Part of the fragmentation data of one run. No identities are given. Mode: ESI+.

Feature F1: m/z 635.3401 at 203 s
314.1692 <10000>, 217.1190 <3823>, 315.1721 <2915>, 360.1890 <2664>, 341.1775 <1807>, 211.1432 <1746>, 245.1273 <1675>, 209.0931 <1544>, 126.0546 <1372>, 633.3342 <1362>, 230.1135 <1322>, 427.2602 <1322>, 229.1589 <1272>, 116.0696 <1231>, 213.1217 <1151>, 155.0826 <1140>, 217.0753 <1140>, 419.2404 <1019>, 229.1006 <1009>, 263.1346 <999>, 618.3469 <979>, 195.1097 <948>, 488.2780 <948>, 322.1676 <939>, 181.0945 <817>, 290.1274 <817>, 335.2303 <817>, 327.1628 <807>, 324.1973 <797>, 510.2327 <767>, 277.0833 <746>, 214.1208 <737>, 227.1603 <737>, 243.0945 <737>, 110.0725 <726>, 318.1435 <726>

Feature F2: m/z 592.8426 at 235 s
213.1228 <10000>, 214.1283 <2123>, 360.1884 <1899>, 217.1328 <1498>, 116.0709 <1318>, 302.1435 <1285>, 246.1342 <1218>, 591.3214 <1207>, 263.1360 <1162>, 326.1961 <1061>, 156.0713 <1017>, 231.1196 <1006>, 434.7381 <1006>, 230.1140 <983>, 458.2619 <972>, 195.1152 <916>, 590.3072 <916>, 197.1288 <905>, 300.1613 <872>, 492.7599 <872>, 585.7963 <861>, 203.1211 <849>, 444.9021 <849>, 250.1560 <838>, 449.2020 <838>, 215.1394 <827>, 338.2251 <827>, 454.0434 <815>, 193.0704 <793>, 467.1281 <793>, 189.9014 <782>, 353.2126 <782>, 232.1245 <771>, 337.2460 <749>, 352.6674 <737>, 136.0724 <715>

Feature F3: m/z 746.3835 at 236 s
746.3843 <10000>, 428.2197 <411>, 360.2035 <393>, 302.1587 <371>, 649.3339 <367>, 604.3271 <345>, 318.1180 <331>, 340.2132 <301>, 728.3591 <301>, 461.2431 <298>, 63.0104 <272>, 452.7057 <265>, 507.6671 <265>, 635.2794 <265>, 744.4781 <265>, 178.0655 <261>, 615.3098 <253>, 621.3174 <253>, 440.7146 <250>, 456.1341 <250>, 117.0752 <246>, 240.0940 <246>, 382.7375 <246>, 393.1801 <246>, 486.1189 <246>, 544.2831 <246>, 743.3573 <246>, 256.1656 <242>, 257.0955 <239>, 170.0692 <235>, 294.1643 <235>, 317.2747 <235>, 285.1346 <231>, 275.1431 <228>, 648.1964 <228>, 651.2672 <228>

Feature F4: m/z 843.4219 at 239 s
843.4239 <10000>, 840.4607 <2576>, 236.0945 <2205>, 724.4222 <2089>, 219.9264 <1949>, 756.5203 <1833>, 689.1683 <1718>, 380.2144 <1624>, 547.2957 <1624>, 338.1561 <1600>, 735.8044 <1577>, 330.1796 <1554>, 652.8063 <1554>, 263.1265 <1508>, 588.3033 <1508>, 484.2324 <1484>, 118.0843 <1461>, 147.0717 <1461>, 154.0919 <1461>, 400.2802 <1461>, 522.2977 <1461>, 542.2614 <1461>, 828.4188 <1461>, 116.0688 <1438>, 358.7077 <1438>, 245.1167 <1415>, 381.6771 <1415>, 471.0338 <1415>, 419.2185 <1392>, 466.1496 <1392>, 169.0961 <1368>, 344.1788 <1368>, 711.5953 <1368>, 120.0800 <1345>, 370.1913 <1345>, 522.1614 <1345>

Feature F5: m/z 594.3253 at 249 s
594.3195 <10000>, 213.1234 <2817>, 312.1939 <2277>, 364.2246 <2089>, 413.2649 <1831>, 279.1703 <1783>, 169.1317 <1691>, 458.2076 <1643>, 233.1007 <1597>, 198.1412 <1572>, 377.2084 <1572>, 591.2496 <1572>, 129.1031 <1549>, 411.1944 <1549>, 442.2510 <1526>, 149.0256 <1503>, 229.1657 <1503>, 352.2263 <1503>, 303.9855 <1478>, 458.2609 <1478>, 409.6599 <1432>, 470.3163 <1432>, 321.1669 <1409>, 381.6798 <1409>, 582.7487 <1409>, 155.0850 <1385>, 283.1637 <1385>, 306.0826 <1385>, 421.6686 <1385>, 429.7364 <1385>, 209.1099 <1361>, 301.1558 <1361>, 314.1235 <1361>, 318.6922 <1361>, 435.2390 <1361>, 195.1116 <1338>

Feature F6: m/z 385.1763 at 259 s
385.1770 <10000>, 255.1134 <2109>, 84.0769 <986>, 367.1671 <883>, 224.1145 <669>, 87.1059 <609>, 299.0568 <609>, 172.0296 <592>, 224.9694 <592>, 153.0027 <583>, 291.1208 <575>, 124.0972 <566>, 255.0756 <558>, 283.1275 <558>, 346.1867 <558>, 143.0730 <549>, 195.1810 <549>, 86.0958 <540>, 359.0952 <540>, 249.1038 <532>, 175.1122 <523>, 226.0770 <523>, 126.1340 <506>, 188.1768 <506>, 270.1670 <506>, 225.0678 <497>, 368.6740 <497>, 128.1064 <472>, 311.1022 <472>, 132.0994 <463>, 147.0088 <454>, 171.0896 <454>, 268.1319 <454>, 270.9517 <454>, 306.0728 <454>, 337.1475 <454>

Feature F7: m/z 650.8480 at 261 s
230.1137 <10000>, 300.1915 <3030>, 229.1463 <2944>, 595.3284 <2908>, 116.0717 <2393>, 213.0833 <2272>, 201.1187 <2083>, 365.2216 <1635>, 173.1211 <1600>, 560.2997 <1532>, 217.1200 <1343>, 360.1892 <1326>, 391.1800 <1239>, 371.1206 <1205>, 515.1881 <1205>, 110.0804 <1188>, 181.0970 <1188>, 233.0888 <1188>, 231.1124 <1153>, 277.0589 <1136>, 252.1485 <1119>, 386.1753 <1119>, 554.3724 <1119>, 298.1531 <1102>, 359.1627 <1102>, 133.0583 <1085>, 206.0855 <1085>, 426.1878 <1085>, 439.2758 <1085>, 541.7050 <1067>, 544.2202 <1067>, 504.2863 <1050>, 577.3105 <1050>, 628.6674 <1050>, 215.1410 <1033>, 221.0831 <1033>

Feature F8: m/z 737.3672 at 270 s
360.1896 <10000>, 263.1385 <3550>, 507.2576 <3188>, 378.1818 <2566>, 509.2635 <2327>, 326.2072 <2014>, 231.1187 <1895>, 515.3649 <1823>, 735.5236 <1823>, 361.1875 <1726>, 319.1119 <1678>, 628.1301 <1655>, 234.1181 <1583>, 435.7836 <1559>, 229.1633 <1534>, 342.1817 <1534>, 687.2592 <1534>, 175.0413 <1511>, 254.1177 <1511>, 120.0935 <1487>, 183.1442 <1487>, 323.1588 <1487>, 372.3668 <1487>, 515.0084 <1462>, 136.0725 <1439>, 217.1286 <1439>, 230.1152 <1439>, 244.1247 <1415>, 264.1468 <1415>, 137.0715 <1390>, 169.1399 <1390>, 491.2654 <1390>, 508.9450 <1390>, 253.1362 <1367>, 232.1210 <1343>, 404.1632 <1343>

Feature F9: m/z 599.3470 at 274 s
473.2747 <10000>, 397.2371 <4414>, 120.0813 <4219>, 132.1040 <4048>, 474.2757 <3877>, 331.1633 <3828>, 496.3185 <3538>, 395.2674 <3440>, 376.2203 <3196>, 230.1066 <2976>, 197.1273 <2512>, 527.2746 <2341>, 268.1974 <2048>, 335.3358 <2048>, 599.3429 <1975>, 213.1214 <1854>, 402.7438 <1854>, 472.9638 <1805>, 342.1810 <1781>, 116.0720 <1757>, 338.1777 <1757>, 363.2093 <1757>, 497.2049 <1732>, 515.6986 <1732>, 223.2048 <1708>, 303.1653 <1635>, 476.2975 <1635>, 198.1417 <1610>, 314.2299 <1610>, 425.2448 <1586>, 298.1980 <1561>, 490.9656 <1561>, 261.9795 <1537>, 497.0808 <1537>, 117.0689 <1512>, 413.2173 <1512>

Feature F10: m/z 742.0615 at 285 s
200.1385 <10000>, 228.1369 <2290>, 634.0115 <1963>, 668.6859 <1846>, 187.0655 <1823>, 406.1029 <1799>, 227.1000 <1659>, 540.4883 <1636>, 666.0328 <1589>, 666.0034 <1565>, 666.6774 <1519>, 250.1084 <1495>, 532.2794 <1495>, 549.7571 <1495>, 667.3398 <1495>, 358.1948 <1472>, 474.7363 <1472>, 86.0957 <1449>, 146.1013 <1449>, 326.1848 <1449>, 656.3646 <1449>, 176.9714 <1401>, 603.0298 <1401>, 662.5110 <1401>, 724.8536 <1401>, 667.0471 <1378>, 344.1843 <1355>, 166.0820 <1332>, 627.6654 <1332>, 633.0408 <1332>, 671.1196 <1309>, 247.1306 <1285>, 301.1156 <1285>, 526.8583 <1285>, 590.7568 <1285>, 325.1767 <1262>

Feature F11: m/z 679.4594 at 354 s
679.4567 <10000>, 526.5267 <1562>, 318.8883 <1541>, 528.5723 <1473>, 590.9710 <1384>, 636.8796 <1384>, 374.9300 <1361>, 111.0673 <1317>, 166.9752 <1272>, 241.1552 <1272>, 313.1422 <1272>, 97.1013 <1250>, 243.0482 <1227>, 361.1402 <1227>, 539.0672 <1227>, 190.0797 <1161>, 404.0195 <1138>, 205.0398 <1116>, 508.8600 <1116>, 197.1022 <1027>, 355.1697 <1027>, 471.9445 <1027>, 622.3593 <1027>, 447.0100 <982>, 604.8412 <982>, 248.9315 <960>, 129.1007 <938>, 413.2096 <938>, 590.8284 <938>, 365.2850 <915>, 398.8655 <915>, 461.3462 <915>, 665.9608 <915>, 176.0686 <893>, 219.0016 <893>, 567.0641 <893>

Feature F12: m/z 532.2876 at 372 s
437.1936 <10000>, 438.1961 <6299>, 119.0870 <1367>, 439.2009 <1133>, 438.2616 <1098>, 120.0895 <934>, 228.9795 <876>, 135.0747 <818>, 315.0830 <782>, 246.9341 <771>, 115.0876 <759>, 247.0247 <748>, 304.1191 <748>, 120.0748 <736>, 124.1127 <736>, 311.0627 <736>, 386.3980 <724>, 98.0594 <713>, 442.2015 <713>, 509.0789 <713>, 303.1182 <677>, 398.2140 <677>, 156.9948 <666>, 296.1964 <666>, 339.1139 <666>, 404.3426 <666>, 529.3853 <654>, 105.0663 <608>, 353.0257 <608>, 413.2130 <608>, 264.2946 <584>, 389.4442 <584>, 260.0555 <573>, 311.1678 <573>, 118.0819 <561>, 312.9448 <561>

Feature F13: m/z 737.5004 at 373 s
737.4984 <10000>, 437.1903 <9565>, 438.1929 <3997>, 439.2082 <1970>, 380.7374 <1628>, 131.0049 <1421>, 594.2030 <1326>, 86.0976 <1307>, 697.4744 <1193>, 382.0962 <1155>, 345.1112 <1136>, 440.9360 <1099>, 533.7029 <1099>, 184.0761 <1080>, 323.1971 <1080>, 360.1620 <1080>, 499.1882 <1080>, 321.2210 <1023>, 437.0612 <1004>, 662.1437 <1004>, 184.9889 <985>, 167.1112 <947>, 219.0838 <947>, 324.1330 <947>, 670.0088 <947>, 196.0290 <928>, 235.1787 <928>, 626.0936 <928>, 129.1074 <909>, 258.1421 <909>, 453.1670 <909>, 277.1418 <890>, 689.2144 <890>, 169.0548 <871>, 325.1342 <871>, 327.2705 <871>

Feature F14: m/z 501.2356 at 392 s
353.1600 <10000>, 409.1898 <9414>, 335.1543 <8877>, 317.1467 <4517>, 336.1531 <4292>, 354.1668 <3459>, 410.1938 <2450>, 282.0579 <1887>, 319.1399 <1595>, 247.1590 <1461>, 355.1650 <1416>, 300.9883 <1349>, 419.1217 <1259>, 132.1039 <1236>, 149.0137 <1213>, 296.2511 <1213>, 164.9228 <1191>, 250.9551 <1191>, 218.0843 <1146>, 202.1124 <1124>, 301.1677 <1124>, 332.0455 <1124>, 315.1430 <1101>, 318.1445 <1056>, 291.0663 <1034>, 335.2955 <1034>, 369.7815 <1011>, 411.1788 <1011>, 123.1247 <989>, 273.1845 <989>, 441.0735 <989>, 216.1189 <966>, 323.1691 <966>, 390.0132 <966>, 53.9243 <944>, 176.0630 <944>

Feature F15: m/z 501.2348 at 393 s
335.1506 <10000>, 353.1678 <6040>, 317.1426 <4573>, 354.1695 <3569>, 409.1883 <3135>, 336.1475 <1938>, 318.1412 <1599>, 246.2753 <1228>, 410.1885 <1131>, 110.0701 <1115>, 291.1646 <986>, 325.1770 <986>, 339.1578 <969>, 453.0525 <969>, 334.3497 <953>, 355.1579 <937>, 157.9727 <921>, 247.0215 <921>, 337.1498 <905>, 227.1751 <889>, 412.2217 <889>, 315.1853 <872>, 175.0331 <856>, 304.7558 <856>, 161.1089 <824>, 413.1765 <824>, 132.0924 <807>, 145.0485 <807>, 441.0317 <807>, 357.1875 <792>, 224.8828 <759>, 253.9082 <759>, 407.1769 <759>, 217.0756 <743>, 427.1980 <727>, 270.9188 <695>

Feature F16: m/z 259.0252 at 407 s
175.0631 <10000>, 149.0097 <3203>, 146.0578 <2727>, 98.9749 <2325>, 112.9876 <2012>, 147.0688 <1490>, 131.0013 <1222>, 200.0660 <1013>, 186.0619 <984>, 188.0730 <954>, 130.0602 <939>, 119.9471 <909>, 119.0019 <880>, 118.0604 <850>, 132.0035 <820>, 109.0858 <805>, 120.0909 <790>, 178.0763 <790>, 190.0934 <775>, 148.0665 <760>, 98.0576 <745>, 113.9942 <745>, 128.0593 <730>, 181.0732 <715>, 100.9927 <701>, 74.9739 <685>, 161.0511 <685>, 184.1063 <685>, 176.0673 <671>, 113.9666 <611>, 93.0579 <566>, 174.0564 <536>, 189.0806 <536>

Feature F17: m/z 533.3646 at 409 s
533.3601 <10000>, 423.1684 <1880>, 216.9057 <1577>, 359.8712 <1577>, 194.9947 <1438>, 323.8662 <1415>, 221.9855 <1368>, 259.9335 <1345>, 341.9935 <1345>, 86.0938 <1276>, 371.1664 <1276>, 311.9993 <1252>, 416.0219 <1252>, 149.0087 <1230>, 379.9886 <1230>, 268.1478 <1207>, 431.2794 <1137>, 457.3190 <1137>, 303.1891 <1114>, 352.9209 <1114>, 479.1962 <1091>, 386.2689 <1044>, 331.1620 <998>, 477.3137 <975>, 295.0375 <905>, 412.2354 <905>, 518.3843 <882>, 531.3489 <859>, 318.9906 <836>, 461.1879 <836>, 321.9836 <789>, 448.1825 <789>, 342.7881 <719>, 405.1702 <696>, 317.0620 <673>, 462.1953 <673>

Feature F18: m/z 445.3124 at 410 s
445.3115 <10000>, 131.0048 <1832>, 261.0629 <1444>, 133.0629 <1401>, 308.1696 <1337>, 267.0032 <1293>, 226.0109 <1272>, 362.8717 <1229>, 397.2305 <1229>, 402.2624 <1207>, 351.0114 <1185>, 246.0600 <1142>, 123.1114 <1121>, 233.0189 <1121>, 309.1825 <1121>, 168.9768 <1099>, 236.9377 <1078>, 311.9396 <1056>, 345.2216 <1056>, 417.2392 <1056>, 222.9313 <991>, 399.2260 <991>, 335.3026 <948>, 132.8864 <927>, 144.9981 <927>, 295.1809 <905>, 124.1081 <840>, 263.0936 <840>, 407.1373 <840>, 157.8727 <776>, 161.0937 <776>, 220.9086 <776>, 276.1495 <776>, 277.0190 <754>, 332.8464 <668>, 337.1726 <646>

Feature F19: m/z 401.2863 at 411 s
401.2899 <10000>, 95.0873 <1270>, 110.1055 <1100>, 296.3013 <1066>, 119.0864 <1049>, 217.0435 <1032>, 202.1040 <1015>, 296.9291 <1015>, 177.1358 <964>, 178.9633 <931>, 111.9993 <863>, 377.1731 <846>, 270.9189 <795>, 265.9650 <778>, 215.1119 <762>, 340.3195 <762>, 355.2142 <762>, 316.1533 <745>, 252.9652 <728>, 279.9220 <728>, 293.1696 <592>, 116.9849 <558>, 145.8925 <558>, 297.2889 <558>, 259.0371 <541>, 298.2940 <525>, 354.2744 <525>, 225.1035 <474>, 353.3284 <457>, 96.0053 <389>

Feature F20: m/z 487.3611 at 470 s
487.3618 <10000>, 136.0518 <984>, 318.2073 <957>, 235.1761 <916>, 176.0668 <862>, 327.1812 <822>, 374.2262 <809>, 371.1292 <795>, 429.3177 <768>, 213.1807 <755>, 477.2369 <755>, 156.0874 <741>, 245.9890 <728>, 346.2242 <728>, 299.1914 <714>, 133.0587 <660>, 365.1485 <660>, 290.9652 <647>, 162.0493 <606>, 334.0271 <593>, 123.0389 <580>, 120.0823 <539>, 247.0034 <526>, 272.1085 <526>, 210.1872 <512>, 315.1931 <472>, 335.1471 <472>, 319.1655 <458>, 392.0662 <458>, 293.0136 <431>, 467.4082 <378>, 485.0466 <364>, 485.0028 <350>, 485.7649 <350>, 402.2914 <337>, 333.1702 <323>

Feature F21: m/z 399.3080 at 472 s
399.3075 <10000>, 296.3436 <1538>, 149.0962 <1304>, 191.8954 <1304>, 379.3188 <1261>, 236.9777 <1239>, 228.0179 <1218>, 322.0730 <1154>, 116.0665 <1132>, 306.9845 <1132>, 325.1270 <1132>, 309.2002 <1047>, 158.0228 <961>, 116.9871 <919>, 239.1308 <790>, 333.1913 <790>, 145.0629 <748>, 269.0798 <748>, 308.1699 <577>, 343.2118 <577>, 366.9124 <491>

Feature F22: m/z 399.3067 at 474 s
399.3076 <10000>, 163.9856 <1010>, 396.1026 <876>, 260.8288 <837>, 256.7482 <810>, 175.0332 <624>, 118.0863 <611>, 179.1255 <611>, 273.1551 <598>, 281.0273 <584>, 95.1269 <558>, 135.0032 <558>, 309.2838 <558>, 213.0584 <505>, 397.2349 <332>

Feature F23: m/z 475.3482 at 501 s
251.0464 <10000>, 307.1057 <9429>, 363.1680 <6255>, 252.0546 <3518>, 364.1741 <2357>, 475.3454 <1978>, 378.2993 <1787>, 419.2293 <1426>, 275.1266 <1312>, 307.1422 <1293>, 380.3067 <1179>, 138.0531 <1141>, 202.8592 <1141>, 272.8561 <1141>, 325.1233 <1141>, 190.8202 <1122>, 98.9176 <1103>, 176.0656 <1083>, 175.0331 <1064>, 313.1628 <1064>, 171.1259 <1008>, 419.1868 <989>, 308.9451 <970>, 116.0729 <950>, 131.0003 <931>, 235.1268 <931>, 252.1280 <912>, 273.1780 <875>, 459.7670 <875>, 308.1123 <779>, 137.0061 <760>, 310.2778 <760>, 270.0688 <723>, 365.1932 <627>, 472.9894 <627>, 427.2679 <608>

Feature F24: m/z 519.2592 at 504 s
519.2607 <10000>, 516.3630 <949>, 213.0469 <626>, 335.2085 <616>, 498.3049 <577>, 95.0455 <499>, 180.1968 <499>, 353.2688 <499>, 363.1753 <499>, 491.2212 <499>, 510.2552 <470>, 409.3109 <460>, 181.9467 <440>, 372.1672 <440>, 278.0793 <431>, 364.1837 <431>, 434.9331 <431>, 211.1304 <401>, 307.1100 <381>, 308.1143 <381>, 501.3849 <381>, 419.2238 <372>, 354.2596 <352>, 375.0490 <342>, 476.2987 <342>, 299.2013 <333>, 251.0435 <323>, 314.9880 <323>, 310.9542 <313>, 378.3363 <294>, 517.4427 <294>, 307.9712 <284>, 503.2428 <284>, 516.6833 <284>, 154.9789 <264>, 176.0684 <264>

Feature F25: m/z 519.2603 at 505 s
519.2606 <10000>, 363.1709 <2227>, 148.0955 <1214>, 308.1143 <1113>, 251.0454 <1079>, 187.0876 <1012>, 415.2119 <961>, 188.1414 <944>, 180.9207 <928>, 313.3707 <928>, 140.9244 <894>, 372.9691 <894>, 407.1941 <894>, 132.9933 <877>, 251.0704 <877>, 435.1570 <860>, 460.8208 <860>, 151.1129 <826>, 308.8999 <826>, 348.9367 <809>, 401.7687 <793>, 164.9187 <776>, 516.3363 <725>, 426.8369 <708>, 176.0684 <674>, 331.2096 <674>, 470.3130 <674>, 197.0462 <658>, 307.1103 <658>, 503.2205 <658>, 517.3214 <658>, 182.9828 <641>, 354.2746 <624>, 419.2808 <624>, 434.2410 <624>, 364.1761 <607>

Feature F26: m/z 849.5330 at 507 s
519.2609 <10000>, 520.2628 <3721>, 353.2633 <2242>, 521.2698 <2043>, 520.3141 <1594>, 497.2789 <1329>, 523.3013 <1229>, 400.2835 <1096>, 176.0630 <1047>, 378.3090 <1030>, 621.3818 <1030>, 407.7275 <997>, 536.1810 <964>, 514.2367 <897>, 520.3677 <880>, 130.9662 <864>, 484.3278 <864>, 411.1063 <797>, 517.1168 <781>, 638.9926 <781>, 519.4068 <748>, 520.1455 <748>, 577.5067 <698>, 793.3616 <698>, 354.2632 <681>, 521.9969 <681>, 776.0702 <681>, 190.0439 <665>, 354.1509 <665>, 484.9712 <665>, 482.9944 <648>, 829.3389 <648>, 351.9658 <631>, 513.9843 <631>, 541.1686 <631>, 516.8908 <615>

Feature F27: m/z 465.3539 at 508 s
465.3504 <10000>, 337.1111 <1350>, 107.0441 <1309>, 328.3167 <1309>, 116.0687 <1288>, 368.1666 <1268>, 311.2930 <1248>, 211.0871 <1166>, 184.1652 <1125>, 353.1045 <1104>, 369.3577 <1063>, 368.3459 <1043>, 187.9806 <961>, 225.0411 <941>, 319.0479 <920>, 353.2318 <920>, 186.9408 <900>, 367.9149 <900>, 403.3323 <900>, 394.3086 <880>, 313.2018 <859>, 86.0958 <839>, 448.8021 <839>, 463.1838 <839>, 185.0457 <675>, 251.1255 <511>, 331.7525 <511>, 234.0674 <470>

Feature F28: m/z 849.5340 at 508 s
519.2593 <10000>, 520.2616 <5938>, 521.2614 <1200>, 87.0447 <909>, 392.3058 <800>, 466.1492 <764>, 651.0648 <764>, 389.3073 <751>, 353.2662 <728>, 371.1248 <715>, 714.5197 <715>, 222.1162 <703>, 575.4881 <703>, 681.3774 <667>, 534.1855 <654>, 479.8935 <643>, 465.3474 <618>, 369.3347 <594>, 379.1527 <570>, 449.2612 <570>, 515.2835 <570>, 467.3621 <558>, 591.2026 <558>, 520.1142 <545>, 685.4674 <545>, 788.3364 <545>, 341.2813 <521>, 382.7923 <521>, 422.8175 <521>, 319.1829 <509>, 337.9731 <509>, 379.2805 <509>, 520.3208 <497>, 607.4522 <497>, 768.5250 <497>, 378.0426 <485>

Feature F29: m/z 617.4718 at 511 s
287.1956 <10000>, 288.1956 <3364>, 615.5718 <1070>, 137.0179 <823>, 498.3402 <751>, 289.1953 <720>, 374.2678 <689>, 263.0262 <659>, 302.2176 <659>, 92.0080 <627>, 184.8858 <627>, 376.2491 <617>, 290.0363 <607>, 286.3376 <597>, 375.2502 <597>, 250.9679 <576>, 301.2089 <576>, 288.2853 <555>, 353.2625 <555>, 283.8806 <545>, 158.9363 <535>, 235.1574 <525>, 132.8865 <515>, 289.1635 <515>, 333.1769 <515>, 368.3457 <515>, 119.9470 <504>, 186.9435 <504>, 332.1834 <504>, 355.2705 <504>, 551.4186 <504>, 488.9458 <494>, 255.0278 <483>, 354.2667 <483>, 302.8088 <473>, 377.3045 <473>

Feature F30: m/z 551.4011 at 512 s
287.1947 <10000>, 288.2010 <1428>, 353.2614 <1382>, 187.9860 <1211>, 387.2821 <994>, 340.3198 <947>, 401.3226 <947>, 354.2672 <931>, 331.3073 <901>, 465.3383 <885>, 140.0667 <870>, 498.4736 <854>, 131.0004 <792>, 441.1467 <792>, 444.2610 <745>, 325.2383 <730>, 497.2814 <730>, 327.1933 <714>, 435.2694 <714>, 485.3087 <714>, 421.2859 <699>, 498.2206 <699>, 513.1242 <699>, 234.9319 <668>, 184.8846 <652>, 339.1802 <652>, 197.0435 <637>, 442.0180 <621>, 239.2448 <605>, 309.2669 <605>, 385.0865 <605>, 494.3368 <605>, 549.4833 <605>, 289.2177 <575>, 366.3532 <575>, 363.1299 <544>

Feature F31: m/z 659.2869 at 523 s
659.2851 <10000>, 495.2602 <2041>, 439.2037 <2000>, 323.1982 <1674>, 377.1775 <1266>, 581.2301 <1266>, 628.4143 <1266>, 224.8861 <1224>, 493.4093 <1224>, 338.1962 <1183>, 403.3445 <1183>, 385.2623 <1061>, 448.1708 <1061>, 461.2906 <1021>, 495.3364 <1021>, 315.2035 <959>, 131.0892 <939>, 268.9922 <939>, 322.8052 <939>, 467.2059 <939>, 119.0388 <919>, 527.1974 <919>, 313.2055 <898>, 471.2408 <898>, 523.0292 <898>, 137.0692 <857>, 339.1474 <857>, 350.9749 <857>, 551.3261 <857>, 607.3815 <857>, 476.2079 <837>, 383.0375 <816>, 158.9590 <796>, 371.1519 <796>, 387.2275 <796>, 535.4869 <796>

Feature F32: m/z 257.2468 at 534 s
175.0634 <10000>, 146.0598 <4663>, 147.0681 <4233>, 189.0792 <2469>, 186.0567 <1810>, 188.0704 <1641>, 130.0628 <1503>, 174.0560 <1334>, 175.0926 <1166>, 187.0557 <1104>, 204.1162 <1013>, 93.0582 <981>, 148.1322 <981>, 207.8766 <859>, 133.0573 <844>, 158.0558 <828>, 245.1202 <828>, 142.9878 <798>, 174.1092 <798>, 115.0518 <782>, 103.9713 <751>, 160.0238 <736>, 103.0530 <675>, 185.0814 <660>, 175.1548 <568>, 216.1168 <399>

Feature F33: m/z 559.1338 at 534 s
559.1325 <10000>, 166.0905 <1572>, 414.2901 <1531>, 357.0605 <1447>, 184.8865 <1362>, 502.4953 <1362>, 301.2137 <1321>, 310.8359 <1321>, 174.9707 <1300>, 557.3742 <1195>, 335.2458 <1153>, 164.9294 <1090>, 267.0108 <1090>, 352.8066 <1048>, 361.2657 <944>, 393.2800 <944>, 172.0353 <922>, 226.0441 <922>, 223.0644 <901>, 287.0084 <881>, 430.9097 <881>, 243.8427 <859>, 227.0352 <839>, 140.0671 <818>, 267.9114 <818>, 302.0768 <818>, 347.9655 <818>, 467.2799 <818>, 286.0157 <776>, 556.8909 <776>, 226.9423 <755>, 284.0523 <734>, 355.0618 <734>, 417.7203 <734>, 295.1959 <713>, 520.2879 <692>

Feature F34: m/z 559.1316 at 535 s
559.1302 <10000>, 537.3424 <1790>, 285.0141 <1700>, 287.0280 <1677>, 184.8864 <1544>, 250.9776 <1454>, 515.3560 <1454>, 107.0462 <1432>, 208.0253 <1343>, 329.1833 <1343>, 480.1203 <1252>, 242.8473 <1230>, 438.3397 <1230>, 97.1032 <1186>, 89.0575 <1163>, 225.0529 <1141>, 90.9737 <1119>, 176.0580 <1119>, 107.9676 <1096>, 455.2944 <1074>, 354.0916 <1052>, 287.0010 <1029>, 331.1592 <1029>, 223.0645 <1006>, 226.0802 <1006>, 299.0571 <1006>, 302.9648 <962>, 180.9743 <917>, 293.3299 <917>, 320.8224 <895>, 495.3542 <895>, 531.4647 <895>, 173.0769 <850>, 306.0070 <850>, 356.0882 <850>, 270.9455 <828>

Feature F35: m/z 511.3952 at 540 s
511.4005 <10000>, 257.2511 <2142>, 508.2101 <1929>, 184.1330 <1881>, 151.1571 <1857>, 107.9717 <1833>, 140.9600 <1666>, 381.3219 <1523>, 403.8518 <1523>, 496.4876 <1523>, 166.0953 <1453>, 287.1796 <1453>, 156.9478 <1357>, 493.3609 <1357>, 146.0657 <1333>, 347.1458 <1333>, 275.2557 <1262>, 311.2947 <1238>, 420.2384 <1238>, 153.0252 <1214>, 402.2674 <1214>, 400.2688 <1166>, 425.1388 <1166>, 243.1319 <1119>, 412.0467 <1119>, 90.9757 <1095>, 219.1665 <1024>, 239.2358 <1024>, 301.2208 <1024>, 312.2881 <1000>, 362.3048 <976>, 430.3149 <952>, 437.1752 <952>, 472.1044 <952>, 184.8837 <905>, 387.3568 <905>

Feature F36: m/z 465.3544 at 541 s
465.3553 <10000>, 301.2097 <1473>, 191.1103 <1395>, 208.1286 <1296>, 184.8864 <1238>, 190.1264 <1159>, 262.1729 <1140>, 273.8130 <1120>, 177.1094 <1100>, 239.0329 <1100>, 149.0627 <1041>, 455.9820 <1041>, 198.1475 <1022>, 199.0355 <982>, 462.3676 <982>, 354.2301 <963>, 463.3003 <963>, 165.0900 <943>, 138.9047 <923>, 463.1671 <904>, 133.0976 <884>, 240.2854 <884>, 284.8195 <884>, 231.2083 <864>, 149.0916 <845>, 239.1497 <845>, 463.3337 <845>, 423.2798 <806>, 353.2237 <786>, 172.9305 <727>, 353.2579 <727>, 175.0650 <707>, 311.3157 <707>, 354.2974 <629>, 265.0940 <589>, 333.1737 <589>

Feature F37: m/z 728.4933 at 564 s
685.4364 <10000>, 686.4358 <7847>, 728.5012 <3105>, 244.1609 <1559>, 186.1244 <1470>, 175.1276 <1305>, 687.4355 <1229>, 215.1434 <1115>, 591.5251 <1014>, 273.7043 <963>, 157.1021 <912>, 276.1599 <862>, 273.1767 <824>, 310.8246 <824>, 387.2351 <773>, 726.5185 <760>, 437.8942 <735>, 523.3154 <723>, 684.8378 <710>, 101.0906 <684>, 167.0907 <684>, 517.7866 <672>, 565.0443 <672>, 524.8627 <659>, 290.8530 <646>, 117.0926 <634>, 344.1666 <634>, 685.5302 <634>, 686.8161 <634>, 115.0749 <596>, 255.1613 <596>, 578.4965 <596>, 291.2204 <583>, 371.9487 <583>, 515.2158 <583>, 560.7523 <583>

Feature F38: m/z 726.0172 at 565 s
685.4365 <10000>, 686.4415 <5342>, 186.1258 <1578>, 687.4407 <1401>, 87.0428 <1346>, 429.2778 <1159>, 551.4997 <1148>, 175.1313 <1071>, 233.1757 <1071>, 46.0241 <938>, 233.1984 <927>, 505.3411 <927>, 642.9137 <850>, 685.5187 <850>, 391.3024 <839>, 663.4565 <828>, 170.9857 <806>, 157.1071 <729>, 302.2039 <729>, 244.1615 <717>, 157.1270 <684>, 291.2229 <651>, 564.6522 <651>, 456.8310 <640>, 101.0566 <629>, 101.0964 <629>, 103.1315 <629>, 214.1015 <618>, 302.8263 <618>, 190.8945 <607>, 399.2267 <607>, 520.0099 <607>, 215.1434 <596>, 314.7447 <596>, 465.3512 <596>, 671.0181 <596>

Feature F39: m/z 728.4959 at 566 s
685.4337 <10000>, 686.4364 <3926>, 728.4922 <3354>, 687.4460 <1168>, 215.1423 <1112>, 117.0883 <953>, 175.1342 <804>, 591.5339 <748>, 347.0715 <673>, 487.3254 <673>, 331.7203 <654>, 564.2083 <635>, 195.1256 <617>, 291.2193 <608>, 725.8992 <608>, 161.0788 <589>, 726.5099 <580>, 554.2749 <561>, 101.0946 <551>, 391.2710 <551>, 548.0537 <551>, 157.1009 <542>, 133.0860 <533>, 182.9022 <533>, 609.6051 <523>, 726.0138 <523>, 284.8105 <514>, 401.1913 <514>, 662.4306 <514>, 190.9028 <505>, 360.7590 <505>, 526.3030 <505>, 686.5439 <505>, 505.3367 <495>, 238.7378 <486>, 447.7120 <477>

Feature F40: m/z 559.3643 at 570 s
559.3636 <10000>, 157.1232 <2131>, 424.7405 <2101>, 394.1740 <2037>, 216.9175 <1943>, 337.0962 <1912>, 184.8834 <1881>, 540.9327 <1881>, 111.1195 <1818>, 536.3605 <1755>, 226.9535 <1724>, 285.8063 <1724>, 140.9550 <1693>, 527.2925 <1693>, 557.3910 <1693>, 343.8455 <1630>, 541.3674 <1630>, 392.9830 <1599>, 421.2248 <1599>, 550.5877 <1599>, 283.1440 <1567>, 374.0215 <1567>, 454.3525 <1567>, 296.9051 <1536>, 512.3090 <1536>, 286.0382 <1505>, 415.1995 <1473>, 184.9050 <1442>, 241.0622 <1442>, 249.0943 <1442>, 393.2865 <1442>, 442.2600 <1411>, 293.9392 <1379>, 237.0725 <1348>, 284.8217 <1254>, 170.0562 <1223>

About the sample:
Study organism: Homo sapiens
Instrument: maXis
Preparation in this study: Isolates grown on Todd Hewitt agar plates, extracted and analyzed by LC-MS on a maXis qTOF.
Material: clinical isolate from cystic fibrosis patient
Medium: Todd Hewitt agar
Project: CF Strains Todd Hewitt Agar
